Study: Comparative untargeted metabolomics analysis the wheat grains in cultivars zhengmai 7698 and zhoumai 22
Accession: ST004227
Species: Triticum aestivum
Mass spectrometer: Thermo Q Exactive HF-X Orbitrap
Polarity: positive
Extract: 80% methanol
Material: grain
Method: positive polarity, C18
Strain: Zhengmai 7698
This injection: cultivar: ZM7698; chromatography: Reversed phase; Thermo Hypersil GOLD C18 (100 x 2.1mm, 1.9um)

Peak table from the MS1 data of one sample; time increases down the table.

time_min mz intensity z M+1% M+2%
7.49 353.268 3.8e6 - - -
7.49 784.486 3.7e6 - - -
7.50 451.354 1.2e7 - - -
7.51 289.154 2.3e7 1 15 -
7.51 315.193 1.8e7 1 21 -
7.51 429.373 7.2e6 1 36 -
7.51 371.219 4.4e6 - - -
7.52 407.183 4.1e6 - - -
7.53 383.204 1.9e7 1 20 -
7.53 248.162 9.6e6 1 14 -
7.53 280.162 4.5e6 - - -
7.54 181.050 2.6e7 1 10 -
7.54 579.293 7.8e6 - - -
7.54 263.237 7.2e6 1 19 -
7.54 382.226 5.1e6 - - -
7.54 121.029 3.9e6 - - -
7.54 395.138 3.6e6 - - -
7.55 277.216 2.4e7 1 21 -
7.55 339.191 1.1e7 1 23 -
7.55 336.230 7.0e6 - - -
7.55 301.161 4.2e6 - - -
7.55 298.274 3.5e6 - - -
7.56 332.316 2.1e7 1 23 -
7.56 452.358 3.7e6 - - -
7.57 351.090 2.1e7 - - -
7.57 534.316 1.7e7 1 28 -
7.57 512.334 1.6e7 1 28 -
7.57 323.275 7.9e6 - - -
7.58 292.225 1.9e7 1 19 -
7.58 310.235 1.1e7 1 18 -
7.58 365.266 9.0e6 - - -
7.59 319.225 1.3e7 1 25 -
7.59 272.295 7.3e6 1 21 -
7.59 234.147 5.4e6 - - -
7.59 368.425 4.2e6 1 30 -
7.59 398.762 3.7e6 - - -
7.60 281.191 4.1e6 - - -
7.61 306.279 7.5e6 - - -
7.61 419.183 7.5e6 1 26 -
7.62 485.360 1.1e7 1 32 -
